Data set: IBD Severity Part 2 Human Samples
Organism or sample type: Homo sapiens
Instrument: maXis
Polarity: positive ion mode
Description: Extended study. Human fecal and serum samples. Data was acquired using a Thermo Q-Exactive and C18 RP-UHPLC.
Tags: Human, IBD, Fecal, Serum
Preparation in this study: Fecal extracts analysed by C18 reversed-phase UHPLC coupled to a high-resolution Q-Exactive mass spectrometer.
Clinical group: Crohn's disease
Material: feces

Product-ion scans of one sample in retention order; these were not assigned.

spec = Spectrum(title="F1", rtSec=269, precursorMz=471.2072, mz=[141.0519, 207.0921, 235.0982, 271.1340, 300.1469, 301.1504, 328.1510, 329.1512, 346.1535, 374.1595, 428.1961, 446.2044, 447.1593, 456.1995], intensity=[25, 59, 18, 14, 100, 15, 59, 12, 26, 16, 12, 47, 16, 21])

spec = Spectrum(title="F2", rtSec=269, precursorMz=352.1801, mz=[79.0534, 124.0774, 153.0689, 178.0760, 180.0830, 181.0808, 181.1032, 190.0640, 191.0748, 192.0692, 205.0781, 206.0805, 207.0919, 255.2076], intensity=[9, 10, 12, 13, 59, 21, 11, 46, 10, 26, 16, 24, 100, 9])

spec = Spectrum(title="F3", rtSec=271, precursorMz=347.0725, mz=[73.0096, 145.0384, 215.0246, 217.0415, 218.0436, 261.0305, 262.0332, 263.0289], intensity=[3, 5, 2, 24, 3, 100, 14, 5])

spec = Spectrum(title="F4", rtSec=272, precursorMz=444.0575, mz=[95.0472, 165.0917, 261.0305, 261.1207, 267.2079, 298.9787, 316.9892, 335.0016, 346.9400, 353.0073, 354.0107, 364.9525, 371.0207, 403.0291], intensity=[17, 16, 16, 17, 14, 19, 23, 28, 19, 100, 17, 13, 18, 18])

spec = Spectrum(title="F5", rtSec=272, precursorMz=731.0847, mz=[316.9866, 335.0047, 347.0652, 353.0093, 385.0147, 390.2948, 391.0327, 403.0240, 404.0298, 421.0342, 422.0365, 423.0368, 439.0425, 731.0766], intensity=[6, 4, 10, 31, 18, 3, 5, 26, 4, 100, 18, 8, 9, 27])

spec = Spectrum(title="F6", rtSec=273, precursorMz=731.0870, mz=[334.9999, 347.0666, 353.0114, 354.0139, 385.0109, 385.1830, 387.0153, 403.0280, 404.0330, 421.0366, 422.0372, 423.0388, 439.0417, 731.0776], intensity=[8, 12, 27, 6, 13, 4, 5, 29, 7, 100, 10, 10, 11, 27])

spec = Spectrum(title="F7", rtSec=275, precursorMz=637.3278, mz=[180.1016, 181.1057, 301.1541, 303.1704, 304.1725, 329.1475, 331.1650, 332.1650, 343.1632, 344.1663, 347.1599, 348.1655, 431.1860, 516.2309], intensity=[100, 12, 13, 45, 10, 15, 15, 12, 20, 9, 61, 14, 9, 11])

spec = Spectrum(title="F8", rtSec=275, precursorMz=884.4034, mz=[333.0875, 355.2628, 635.7707, 636.2703, 636.7708, 637.2655, 664.7841, 665.2856, 665.7971, 666.2766, 666.7780, 667.2816, 881.4720, 882.4840], intensity=[12, 7, 40, 20, 9, 16, 100, 66, 21, 31, 40, 13, 11, 12])

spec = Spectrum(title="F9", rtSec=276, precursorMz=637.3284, mz=[180.1015, 202.0828, 275.1385, 301.1560, 303.1694, 326.1595, 330.1486, 331.1589, 333.1841, 343.1595, 468.2566, 480.2136, 512.2394, 516.2317], intensity=[100, 13, 8, 9, 25, 10, 17, 19, 8, 9, 14, 10, 10, 15])

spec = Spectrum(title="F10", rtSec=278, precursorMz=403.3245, mz=[79.0564, 93.0675, 121.0998, 130.0667, 165.0707, 166.0783, 167.0805, 201.0454, 202.0506, 203.0431, 315.0857, 315.1470, 384.1725, 384.3161], intensity=[4, 5, 6, 5, 13, 49, 5, 100, 27, 26, 6, 7, 7, 5])

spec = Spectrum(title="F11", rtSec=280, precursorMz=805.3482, mz=[84.0913, 120.0850, 261.0324, 305.1887, 333.0916, 334.0914, 335.0909, 335.2241, 336.0845, 347.2764, 447.2484, 475.1972, 490.3538, 543.2597], intensity=[3, 3, 18, 3, 100, 23, 9, 3, 3, 3, 3, 3, 3, 3])

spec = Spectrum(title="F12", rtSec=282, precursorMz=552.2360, mz=[395.2276, 396.2260, 413.2361, 414.2388, 431.2454, 432.2560, 493.1939, 494.1960, 511.2055, 512.2098, 518.3528, 527.1994, 529.2086, 536.3591], intensity=[82, 28, 100, 19, 43, 10, 46, 26, 33, 16, 13, 10, 18, 34])

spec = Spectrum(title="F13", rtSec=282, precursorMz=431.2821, mz=[153.0695, 161.1346, 178.0799, 180.0802, 190.0650, 206.0835, 207.0913, 208.0936, 235.0969, 236.0967, 273.2214, 412.3195, 413.3231, 414.3392], intensity=[8, 7, 14, 30, 26, 26, 100, 7, 53, 6, 8, 7, 8, 7])

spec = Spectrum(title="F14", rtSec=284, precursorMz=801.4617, mz=[148.1112, 180.1004, 209.1259, 291.1644, 303.1697, 304.1735, 374.2093, 375.2055, 387.2109, 499.2908, 511.2920, 512.2963, 676.3691, 677.3884], intensity=[10, 23, 10, 10, 100, 24, 18, 9, 18, 23, 80, 27, 10, 6])

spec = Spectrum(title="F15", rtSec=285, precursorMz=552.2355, mz=[357.2798, 395.2252, 396.2295, 413.2359, 414.2399, 415.2437, 431.2477, 432.2510, 493.1923, 494.1967, 495.1948, 511.2041, 512.2045, 513.2055], intensity=[4, 68, 14, 100, 22, 4, 33, 12, 70, 21, 7, 51, 15, 7])

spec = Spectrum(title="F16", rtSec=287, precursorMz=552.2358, mz=[215.1798, 395.2255, 396.2299, 413.2369, 414.2400, 415.2429, 431.2485, 432.2504, 493.1929, 494.1945, 495.1952, 511.2026, 512.2065, 513.2073], intensity=[5, 62, 19, 100, 31, 6, 37, 10, 81, 23, 6, 56, 15, 6])

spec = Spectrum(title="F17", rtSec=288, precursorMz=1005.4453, mz=[164.9214, 357.2816, 358.2802, 397.2739, 499.2086, 517.2265, 613.1393, 614.1485, 631.1527, 632.1546, 633.1564, 635.1529, 891.5048, 987.4341], intensity=[4, 15, 4, 7, 7, 4, 13, 9, 100, 20, 9, 4, 4, 8])

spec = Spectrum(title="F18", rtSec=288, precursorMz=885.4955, mz=[357.2791, 373.2776, 397.2718, 415.2818, 493.1956, 494.1956, 511.2044, 512.2067, 513.2046, 529.2145, 530.2178, 788.5142, 867.4630, 885.4911], intensity=[21, 14, 23, 19, 45, 17, 78, 25, 14, 100, 44, 13, 18, 29])

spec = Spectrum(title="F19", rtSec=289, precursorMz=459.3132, mz=[93.0687, 114.0914, 117.0697, 195.1166, 196.1123, 224.1057, 252.1378, 253.1367, 299.2350, 414.2952, 415.3009, 432.3107, 442.3735, 459.3082], intensity=[2, 3, 6, 3, 14, 2, 100, 5, 2, 9, 2, 2, 3, 11])

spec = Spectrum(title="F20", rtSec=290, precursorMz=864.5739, mz=[357.2808, 374.3055, 375.3098, 392.3164, 393.3194, 394.3250, 410.3267, 411.3316, 764.5860, 766.5971, 782.5934, 783.5969, 784.6138], intensity=[7, 23, 7, 100, 24, 3, 37, 7, 2, 3, 8, 6, 3])

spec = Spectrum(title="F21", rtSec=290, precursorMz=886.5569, mz=[357.2819, 374.3058, 375.3072, 392.3160, 393.3230, 395.2566, 396.2597, 397.2691, 411.3259, 414.2974, 512.2632, 513.2679, 884.5301, 886.5453], intensity=[5, 5, 4, 9, 6, 100, 22, 12, 3, 13, 15, 5, 43, 43])

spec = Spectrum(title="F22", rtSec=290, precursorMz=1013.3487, mz=[357.2799, 374.3044, 375.3101, 392.3157, 393.3188, 394.3229, 395.2566, 410.3265, 411.3288, 622.0234, 623.0294, 623.3140, 1009.4059, 1009.4492], intensity=[15, 32, 9, 100, 35, 5, 8, 25, 7, 15, 3, 3, 3, 5])

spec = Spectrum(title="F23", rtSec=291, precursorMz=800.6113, mz=[303.1715, 325.1506, 357.2796, 358.2892, 374.3060, 375.3034, 392.3162, 393.3192, 394.3265, 395.2633, 410.3275, 411.3271, 414.2924, 511.2964], intensity=[3, 6, 27, 4, 48, 10, 100, 27, 6, 5, 32, 9, 4, 3])

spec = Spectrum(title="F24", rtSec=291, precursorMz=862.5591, mz=[355.2613, 357.2794, 373.2747, 374.3052, 375.3092, 391.2827, 392.3169, 393.3194, 395.2528, 410.3265, 411.3271, 764.5835, 782.5922, 783.5966], intensity=[5, 7, 13, 21, 5, 7, 100, 26, 4, 37, 8, 5, 19, 11])

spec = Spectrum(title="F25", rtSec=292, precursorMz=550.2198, mz=[411.2216, 429.2317, 430.2329, 447.2422, 448.2462, 449.2478, 509.1884, 510.1892, 511.1878, 527.1987, 528.2007, 529.1997, 545.2092, 546.2113], intensity=[22, 25, 5, 80, 18, 5, 33, 9, 5, 100, 32, 10, 29, 9])

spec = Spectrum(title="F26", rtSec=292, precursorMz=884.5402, mz=[211.1424, 355.2640, 355.8372, 358.2798, 373.2752, 395.2552, 396.2596, 397.2647, 413.2649, 493.2291, 494.2409, 512.2651, 527.2068, 884.5352], intensity=[3, 3, 2, 3, 7, 100, 22, 6, 10, 3, 2, 3, 2, 27])

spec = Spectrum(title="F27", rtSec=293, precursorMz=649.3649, mz=[192.1005, 234.1116, 235.1168, 236.1274, 237.1315, 359.1965, 361.2110, 399.1925, 400.1963, 522.2540, 523.2614, 524.2732, 525.2772, 526.2906], intensity=[21, 100, 16, 82, 16, 40, 16, 7, 7, 9, 7, 34, 12, 8])

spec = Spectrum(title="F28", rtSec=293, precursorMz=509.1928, mz=[120.0801, 142.9382, 201.1667, 393.2078, 411.2225, 412.2210, 413.2260, 429.2316, 430.2340, 447.2408, 448.2436, 449.2485, 465.2483, 509.1886], intensity=[4, 4, 4, 3, 32, 12, 3, 44, 20, 100, 22, 7, 6, 23])

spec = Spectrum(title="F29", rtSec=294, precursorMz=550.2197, mz=[411.2213, 412.2263, 429.2321, 430.2363, 447.2413, 448.2438, 509.1874, 510.1906, 511.1984, 527.2000, 528.2038, 529.1996, 545.2067, 546.2142], intensity=[30, 11, 38, 11, 94, 26, 37, 10, 8, 100, 31, 9, 31, 7])

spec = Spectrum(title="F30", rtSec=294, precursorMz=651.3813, mz=[192.1038, 234.1127, 235.1142, 236.1270, 237.1333, 359.1943, 360.1964, 361.2125, 399.1928, 508.2901, 524.2773, 525.2761, 526.2915, 649.3621], intensity=[11, 100, 10, 74, 6, 35, 10, 15, 5, 5, 21, 8, 12, 4])

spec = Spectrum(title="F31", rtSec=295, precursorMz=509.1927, mz=[181.1050, 301.1563, 356.2792, 411.2206, 412.2234, 413.2267, 429.2290, 430.2342, 431.2452, 447.2403, 448.2459, 449.2602, 465.2463, 509.1947], intensity=[6, 6, 6, 39, 19, 6, 39, 22, 6, 100, 34, 10, 13, 13])

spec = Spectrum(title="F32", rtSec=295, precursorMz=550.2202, mz=[395.2262, 411.2213, 413.2368, 429.2295, 447.2403, 448.2441, 493.2030, 509.1874, 511.2033, 527.1988, 528.2017, 529.2042, 545.2095, 546.2163], intensity=[20, 27, 27, 37, 99, 25, 14, 42, 24, 100, 36, 14, 46, 12])

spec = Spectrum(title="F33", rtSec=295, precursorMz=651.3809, mz=[133.0857, 180.1026, 218.1182, 234.1127, 235.1165, 236.1281, 237.1289, 344.1663, 359.1959, 361.2140, 508.2883, 524.2794, 526.2838, 651.3795], intensity=[15, 13, 13, 100, 20, 88, 15, 8, 39, 14, 15, 19, 10, 10])

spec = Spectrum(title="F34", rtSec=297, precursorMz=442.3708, mz=[93.0640, 95.0848, 149.1111, 180.1028, 219.1287, 229.1595, 238.1183, 253.1912, 258.0188, 271.1372, 284.8900, 285.1364, 440.3189, 442.3677], intensity=[6, 8, 6, 10, 6, 7, 7, 6, 7, 6, 5, 7, 22, 100])

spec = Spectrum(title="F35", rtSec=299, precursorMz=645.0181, mz=[154.0858, 166.0872, 180.1012, 216.1006, 271.1039, 302.1559, 341.1833, 357.1816, 359.1958, 506.2580, 517.2362, 522.2520, 622.0395, 645.0088], intensity=[27, 40, 33, 44, 28, 28, 30, 27, 94, 46, 33, 49, 27, 100])

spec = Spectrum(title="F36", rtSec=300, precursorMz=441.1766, mz=[91.0540, 117.0681, 146.0599, 195.1161, 196.1120, 197.1151, 224.1089, 225.1073, 252.1384, 253.1426], intensity=[3, 6, 3, 4, 34, 4, 5, 3, 100, 25])

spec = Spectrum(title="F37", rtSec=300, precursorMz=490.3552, mz=[161.0965, 165.0879, 180.1057, 255.2130, 273.2212, 274.2218, 383.2943, 401.3064, 412.3270, 430.3318, 431.3348, 472.3486, 487.2975, 490.3553], intensity=[10, 15, 14, 23, 58, 16, 32, 12, 34, 100, 33, 17, 20, 58])

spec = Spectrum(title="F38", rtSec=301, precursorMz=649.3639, mz=[192.1010, 206.0827, 216.1029, 218.1193, 234.1125, 235.1176, 236.1262, 237.1302, 343.1621, 359.1953, 360.2014, 399.1964, 400.1979, 647.2983], intensity=[8, 3, 6, 15, 100, 16, 23, 4, 3, 24, 7, 6, 4, 3])

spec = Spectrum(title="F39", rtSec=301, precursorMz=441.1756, mz=[91.0541, 109.1005, 110.1036, 167.0901, 196.1129, 197.1182, 251.1599, 252.1392, 253.1419, 289.1618, 424.3239, 438.3345, 439.1957, 439.3400], intensity=[4, 3, 3, 4, 18, 4, 3, 100, 15, 3, 4, 23, 3, 14])

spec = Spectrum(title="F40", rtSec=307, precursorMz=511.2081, mz=[121.1010, 254.9854, 357.2845, 395.2262, 396.2293, 397.2346, 413.2353, 414.2364, 431.2466, 432.2493, 449.2552, 493.1901, 494.1976, 511.2045], intensity=[5, 4, 8, 57, 14, 4, 100, 22, 39, 8, 8, 25, 9, 28])

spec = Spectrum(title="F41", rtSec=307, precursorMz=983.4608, mz=[357.2787, 397.2713, 398.2725, 495.2268, 511.2064, 517.2210, 529.2148, 530.2170, 547.2214, 885.4864, 886.4890, 887.4858, 888.4882, 909.5101], intensity=[8, 29, 8, 4, 9, 20, 18, 5, 6, 100, 50, 21, 4, 10])

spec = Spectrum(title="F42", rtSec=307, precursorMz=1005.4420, mz=[262.8880, 357.2787, 358.2932, 397.2709, 517.2261, 631.1530, 632.1566, 633.1541, 634.1561, 635.1475, 637.1777, 649.1671, 886.4864, 1005.4363], intensity=[3, 13, 2, 7, 3, 100, 28, 14, 4, 3, 6, 6, 4, 18])

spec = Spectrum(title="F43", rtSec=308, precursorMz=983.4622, mz=[357.2786, 397.2718, 398.2750, 511.2024, 517.2244, 529.2162, 535.2329, 547.2248, 787.5214, 867.4854, 885.4865, 886.4897, 887.4877, 888.4922], intensity=[6, 26, 8, 6, 15, 14, 4, 6, 3, 3, 100, 56, 17, 6])

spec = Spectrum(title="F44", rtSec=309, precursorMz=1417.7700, mz=[357.2782, 358.2816, 375.2903, 473.2560, 749.5724, 767.5801, 847.5362, 848.5467, 849.5421, 865.5497, 866.5536, 867.5538, 945.5129, 946.5108], intensity=[98, 25, 70, 20, 29, 37, 89, 46, 18, 100, 54, 17, 47, 32])

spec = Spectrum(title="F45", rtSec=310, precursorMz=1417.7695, mz=[357.2792, 358.2816, 375.2905, 376.2939, 473.2599, 749.5696, 750.5780, 767.5843, 847.5372, 848.5416, 865.5504, 866.5507, 945.5087, 946.5058], intensity=[89, 18, 69, 17, 23, 32, 16, 34, 100, 48, 90, 52, 42, 26])

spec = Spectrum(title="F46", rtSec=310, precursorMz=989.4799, mz=[397.2708, 398.2763, 517.2211, 518.2249, 519.2225, 535.2299, 536.2344, 886.4815, 887.4907, 888.4968, 891.5021, 909.5159, 910.5200, 911.5233], intensity=[26, 11, 100, 31, 9, 18, 10, 9, 29, 11, 8, 35, 15, 8])

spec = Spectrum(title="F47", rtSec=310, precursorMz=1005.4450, mz=[262.8890, 357.2784, 358.2842, 397.2711, 631.1529, 632.1603, 633.1543, 634.1527, 637.1724, 649.1696, 886.4821, 1005.4349], intensity=[3, 12, 3, 4, 100, 29, 16, 3, 4, 4, 4, 14])

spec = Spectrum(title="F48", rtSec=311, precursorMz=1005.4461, mz=[262.8888, 357.2796, 358.2841, 397.2684, 517.2209, 631.1538, 632.1572, 633.1553, 634.1522, 637.1648, 649.1615, 886.4971, 887.4925, 1005.4395], intensity=[5, 9, 3, 7, 3, 100, 29, 13, 2, 4, 2, 5, 4, 18])

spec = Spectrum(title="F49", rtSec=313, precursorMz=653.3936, mz=[168.0975, 180.1010, 234.1159, 236.1278, 237.1303, 357.2771, 359.1930, 360.1953, 361.2141, 362.2081, 363.2229, 457.2039, 511.1951, 529.2148], intensity=[5, 8, 9, 100, 19, 7, 8, 4, 20, 3, 4, 4, 5, 3])

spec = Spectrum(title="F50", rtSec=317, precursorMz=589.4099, mz=[124.0760, 180.1015, 181.1024, 192.0790, 301.1544, 303.1704, 343.1642, 344.1728, 345.1860, 401.3260, 418.3292, 468.2486, 469.2609, 511.2075], intensity=[5, 100, 4, 4, 6, 33, 11, 5, 2, 3, 4, 7, 3, 2])

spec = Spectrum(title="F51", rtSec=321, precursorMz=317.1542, mz=[124.0756, 126.0912, 138.0916, 180.1016, 181.1072, 182.1040, 204.0332, 206.0498, 222.0447, 224.0587, 225.0647, 240.0536, 242.0715, 258.0648], intensity=[10, 3, 5, 100, 13, 4, 10, 16, 17, 16, 3, 12, 11, 5])

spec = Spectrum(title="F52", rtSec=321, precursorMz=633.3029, mz=[180.1010, 329.1171, 331.1290, 347.1276, 349.1451, 365.1377, 367.1500, 368.1540, 401.1402, 454.2005, 508.2148, 509.2100, 510.2233, 633.2994], intensity=[33, 35, 24, 73, 40, 88, 44, 23, 16, 50, 54, 32, 16, 100])

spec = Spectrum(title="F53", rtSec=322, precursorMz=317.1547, mz=[120.0787, 124.0748, 138.0891, 180.1011, 181.1051, 204.0338, 206.0473, 222.0428, 224.0595, 240.0543, 241.0556, 242.0676, 258.0645, 303.1684], intensity=[4, 13, 4, 100, 15, 16, 11, 18, 9, 16, 3, 9, 5, 2])

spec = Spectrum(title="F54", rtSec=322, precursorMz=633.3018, mz=[180.1038, 329.1181, 347.1295, 348.1268, 349.1440, 359.1288, 365.1389, 377.1357, 454.2016, 508.2122, 509.2181, 510.2231, 631.2819, 633.2951], intensity=[23, 37, 84, 17, 30, 17, 100, 20, 17, 39, 32, 19, 76, 74])

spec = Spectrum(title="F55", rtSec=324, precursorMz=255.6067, mz=[151.0432, 158.0462, 178.0760, 180.0768, 206.0267, 207.0469, 207.0905, 234.0226, 236.0402, 239.0442, 247.0535, 248.0578, 250.0550, 252.0334], intensity=[11, 14, 18, 12, 32, 18, 25, 21, 23, 14, 100, 19, 13, 13])

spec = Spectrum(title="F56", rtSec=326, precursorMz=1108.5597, mz=[235.0976, 291.1499, 306.1725, 362.2240, 408.2293, 418.2243, 436.2350, 437.2379, 672.8215, 673.3233, 673.8245, 909.4097, 910.4144, 911.4135], intensity=[5, 4, 6, 4, 13, 14, 100, 26, 31, 26, 11, 54, 30, 9])

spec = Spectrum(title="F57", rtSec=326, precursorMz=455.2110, mz=[179.0856, 207.0920, 208.0953, 235.0978, 271.1334, 285.1369, 291.1492, 300.1476, 301.1509, 306.1718, 328.1538, 346.1515, 401.1959, 430.2103], intensity=[15, 81, 12, 28, 11, 10, 11, 100, 11, 20, 48, 9, 8, 34])

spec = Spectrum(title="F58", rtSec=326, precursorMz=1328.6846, mz=[418.2245, 436.2348, 437.2379, 458.2170, 459.2198, 460.2224, 672.8218, 673.3235, 893.4449, 894.4468, 909.4098, 910.4123], intensity=[2, 13, 4, 100, 37, 5, 3, 2, 4, 2, 6, 4])

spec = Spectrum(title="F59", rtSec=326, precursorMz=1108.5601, mz=[235.0980, 306.1720, 362.2226, 408.2289, 418.2241, 436.2350, 437.2375, 438.2389, 672.8215, 673.3233, 673.8247, 909.4099, 910.4134, 911.4150], intensity=[5, 5, 4, 13, 12, 100, 26, 4, 28, 22, 10, 51, 26, 8])

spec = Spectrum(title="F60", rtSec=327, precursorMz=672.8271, mz=[207.0914, 235.0984, 291.1495, 292.1535, 306.1719, 307.1752, 352.1775, 362.2226, 408.2283, 418.2244, 436.2355, 455.2084, 474.1813, 492.1922], intensity=[40, 97, 100, 23, 82, 17, 32, 38, 28, 51, 26, 20, 16, 57])

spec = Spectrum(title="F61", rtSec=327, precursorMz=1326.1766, mz=[436.2344, 437.2380, 458.2168, 459.2199, 460.2225, 672.8209, 673.3235, 893.4437, 894.4473, 895.4500, 909.4092], intensity=[18, 5, 100, 22, 2, 5, 4, 21, 9, 2, 3])

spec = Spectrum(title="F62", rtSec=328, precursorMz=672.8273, mz=[207.0915, 235.0978, 291.1494, 292.1528, 306.1709, 307.1742, 352.1769, 362.2235, 408.2282, 418.2237, 436.2351, 455.2077, 474.1818, 492.1930], intensity=[29, 96, 100, 19, 77, 14, 22, 28, 25, 40, 23, 20, 22, 56])

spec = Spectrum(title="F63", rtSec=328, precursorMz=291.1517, mz=[152.0598, 153.0684, 165.0699, 166.0676, 178.0762, 179.0744, 180.0819, 181.0811, 190.0666, 192.0800, 193.0878, 194.0948, 208.0753, 210.0919], intensity=[24, 34, 68, 15, 17, 14, 100, 18, 14, 36, 35, 23, 75, 27])

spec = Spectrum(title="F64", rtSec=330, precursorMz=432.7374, mz=[180.0803, 190.0651, 194.0977, 206.0833, 207.0916, 208.0935, 235.0976, 236.1030, 291.1495, 292.1530, 306.1711, 352.1754, 362.2205, 413.3029], intensity=[11, 8, 5, 5, 100, 5, 91, 5, 72, 4, 25, 7, 5, 9])

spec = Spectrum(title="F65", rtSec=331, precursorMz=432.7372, mz=[180.0799, 190.0650, 194.0967, 206.0831, 207.0916, 208.0952, 235.0975, 236.1007, 291.1497, 292.1521, 306.1723, 352.1770, 413.3033, 414.3099], intensity=[10, 6, 5, 5, 100, 5, 92, 4, 75, 4, 23, 5, 16, 4])

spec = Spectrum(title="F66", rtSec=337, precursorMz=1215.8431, mz=[437.2638, 821.5248, 822.5251, 823.5397, 824.5430, 825.5507, 826.5548, 827.5357, 829.5552, 841.5524, 842.5527, 843.5611, 1215.8339], intensity=[2, 7, 4, 100, 45, 13, 4, 6, 5, 12, 5, 3, 27])

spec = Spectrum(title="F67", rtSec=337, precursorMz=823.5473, mz=[357.2774, 358.2810, 399.3266, 413.2332, 417.3377, 431.2479, 432.2549, 447.2424, 449.2562, 467.2659, 805.5298, 806.5297, 821.5271, 823.5388], intensity=[19, 6, 6, 8, 9, 21, 6, 7, 11, 7, 22, 17, 18, 100])

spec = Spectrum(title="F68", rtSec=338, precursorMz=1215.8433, mz=[821.5235, 822.5224, 823.5397, 824.5446, 825.5474, 826.5475, 827.5397, 829.5467, 841.5496, 1215.8351], intensity=[5, 3, 100, 53, 15, 4, 3, 2, 5, 13])

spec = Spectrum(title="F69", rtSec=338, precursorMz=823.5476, mz=[357.2789, 358.2839, 381.3152, 399.3275, 413.2339, 417.3358, 431.2447, 447.2405, 449.2522, 805.5341, 806.5312, 807.5331, 821.5203, 823.5384], intensity=[18, 5, 6, 6, 6, 8, 11, 5, 6, 15, 6, 6, 16, 100])

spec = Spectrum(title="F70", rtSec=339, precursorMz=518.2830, mz=[395.2269, 413.2358, 429.2302, 430.2351, 431.2479, 432.2471, 447.2418, 448.2462, 449.2581, 450.2590, 465.2526, 466.2564, 467.2672, 468.2701], intensity=[29, 65, 68, 22, 92, 18, 99, 26, 65, 21, 100, 38, 51, 23])

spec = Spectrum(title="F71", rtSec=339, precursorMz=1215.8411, mz=[391.2859, 435.2483, 819.5066, 820.5143, 821.5221, 822.5240, 823.5288, 824.5200, 825.5241, 826.5300, 827.5322, 1211.7944, 1212.8038, 1213.8114], intensity=[6, 11, 74, 64, 79, 49, 24, 6, 100, 51, 23, 7, 8, 8])

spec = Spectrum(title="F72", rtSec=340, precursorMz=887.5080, mz=[142.9390, 478.2195, 478.7168, 501.2276, 527.2000, 528.2024, 529.2047, 545.2100, 546.2087, 547.2206, 563.2203, 564.2210, 565.2239, 885.4911], intensity=[10, 5, 5, 10, 28, 8, 6, 100, 21, 14, 26, 7, 5, 13])

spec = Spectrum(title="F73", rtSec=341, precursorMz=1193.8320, mz=[413.2666, 414.2704, 415.2720, 431.2761, 803.5439, 804.5467, 805.5502, 806.5528], intensity=[95, 25, 4, 3, 100, 52, 13, 2])

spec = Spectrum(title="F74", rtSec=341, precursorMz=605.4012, mz=[309.2578, 355.2622, 356.2643, 373.2742, 374.2776, 391.2827, 392.2464, 401.2516, 401.7560, 402.2540, 410.2577, 410.7601, 411.2620, 605.3964], intensity=[14, 23, 6, 23, 5, 9, 6, 35, 17, 5, 93, 55, 12, 100])

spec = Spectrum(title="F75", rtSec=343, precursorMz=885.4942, mz=[477.2061, 501.2219, 525.1825, 527.1981, 528.2014, 529.2073, 543.1923, 544.1980, 545.2089, 546.2098, 547.2063, 563.2181, 564.2220, 885.4888], intensity=[8, 7, 16, 29, 9, 7, 31, 15, 100, 23, 11, 28, 8, 13])

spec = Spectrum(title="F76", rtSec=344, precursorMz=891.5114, mz=[142.9376, 413.2672, 417.3419, 451.2396, 501.2271, 502.2289, 503.2293, 513.2177, 529.2080, 531.2008, 533.2028, 547.2055, 889.4862, 891.5028], intensity=[100, 11, 14, 10, 88, 19, 13, 11, 15, 13, 14, 20, 47, 34])

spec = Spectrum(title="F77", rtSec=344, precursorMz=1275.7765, mz=[389.2695, 411.2475, 525.1813, 543.1959, 544.1986, 545.2042, 883.4680, 884.4756, 885.4901, 889.4877, 890.4916, 891.4966, 892.5042, 1273.7480], intensity=[14, 39, 17, 52, 17, 16, 34, 17, 15, 100, 50, 43, 20, 42])

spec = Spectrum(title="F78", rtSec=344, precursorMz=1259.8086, mz=[155.0714, 391.2842, 411.1858, 411.2484, 412.2542, 413.2658, 414.2676, 431.2664, 799.5118, 800.5213, 801.5270, 802.5259, 803.5410, 804.5391], intensity=[5, 4, 6, 100, 39, 55, 14, 4, 22, 22, 69, 32, 26, 17])

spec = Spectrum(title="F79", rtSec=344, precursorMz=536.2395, mz=[136.9219, 349.0635, 397.2448, 398.2447, 415.2527, 416.2504, 433.2579, 445.2270, 495.2093, 496.2120, 497.2119, 513.2170, 514.2271, 533.3271], intensity=[14, 15, 51, 11, 100, 20, 37, 13, 64, 21, 16, 43, 16, 11])

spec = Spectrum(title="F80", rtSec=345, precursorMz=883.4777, mz=[142.9410, 411.2510, 412.2601, 476.1992, 476.6992, 501.2253, 525.1820, 526.1871, 527.1917, 543.1934, 544.1956, 545.2053, 546.2169, 563.2284], intensity=[2, 16, 5, 6, 3, 5, 50, 13, 9, 100, 29, 18, 4, 3])

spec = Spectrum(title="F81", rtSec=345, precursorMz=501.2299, mz=[123.1220, 142.9386, 144.9372, 239.1196, 427.2140, 433.2354, 445.2256, 446.2274, 447.2504, 448.2628, 457.3322, 463.2326, 475.3363, 498.7298], intensity=[3, 100, 6, 4, 13, 5, 21, 6, 4, 4, 6, 7, 3, 3])

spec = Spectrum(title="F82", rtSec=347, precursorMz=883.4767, mz=[142.9389, 359.2916, 411.2490, 413.2648, 437.1945, 501.2224, 525.1829, 526.1876, 527.1934, 543.1933, 544.1950, 545.2114, 546.2053, 563.2115], intensity=[7, 4, 11, 5, 6, 4, 51, 16, 16, 100, 29, 26, 5, 12])

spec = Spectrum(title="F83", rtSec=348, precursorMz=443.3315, mz=[135.1176, 143.0036, 149.1021, 215.8970, 355.2677, 371.2062, 372.2206, 407.3014, 408.3010, 425.3168, 426.3202, 427.3377, 443.3257], intensity=[12, 4, 5, 5, 5, 5, 5, 6, 6, 100, 46, 5, 83])

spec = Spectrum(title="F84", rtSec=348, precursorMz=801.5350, mz=[371.2092, 411.2504, 412.2563, 413.1812, 413.2657, 414.2698, 437.1982, 438.1979, 439.2075, 527.7499, 687.9990, 775.0057], intensity=[4, 69, 11, 5, 100, 35, 20, 4, 4, 3, 3, 4])

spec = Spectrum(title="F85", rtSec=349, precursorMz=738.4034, mz=[124.0755, 180.1023, 181.1046, 303.1706, 304.1723, 371.2081, 437.1893], intensity=[11, 99, 13, 100, 24, 4, 8])

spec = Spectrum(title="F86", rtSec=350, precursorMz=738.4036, mz=[124.0754, 180.1019, 181.1039, 303.1702, 304.1723, 437.1927], intensity=[5, 100, 9, 67, 14, 4])

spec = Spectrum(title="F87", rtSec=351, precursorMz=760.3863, mz=[109.1030, 300.1458, 303.1663, 328.1542, 414.1136, 430.2105, 431.2128, 437.1969, 458.2164, 459.2209, 460.2232, 758.4180], intensity=[4, 9, 9, 13, 4, 11, 6, 5, 100, 23, 5, 5])

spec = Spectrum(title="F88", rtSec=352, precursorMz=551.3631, mz=[136.1099, 180.1024, 181.1040, 235.0961, 259.1788, 300.1414, 301.1557, 305.1898, 306.1819, 367.8995, 447.2448, 465.2519, 504.3123, 511.3402], intensity=[23, 100, 13, 5, 7, 7, 5, 5, 5, 6, 5, 5, 6, 7])

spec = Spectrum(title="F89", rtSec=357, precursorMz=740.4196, mz=[180.1015, 180.1454, 181.1059, 303.1690, 305.1877, 306.1884, 317.0962, 357.2848, 449.2611, 648.9797], intensity=[100, 3, 20, 6, 14, 4, 12, 7, 5, 3])

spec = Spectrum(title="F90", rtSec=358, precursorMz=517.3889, mz=[317.0850, 413.2375, 431.2477, 432.2542, 449.2598, 450.2578, 466.2610, 467.2687, 468.2709, 487.3764, 488.3739, 499.3433, 515.3694, 517.3853], intensity=[5, 23, 83, 29, 66, 21, 5, 30, 9, 28, 14, 6, 24, 100])

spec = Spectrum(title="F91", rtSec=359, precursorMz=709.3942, mz=[261.0329, 262.0359, 317.0956, 318.0985, 319.0943], intensity=[36, 5, 100, 18, 6])
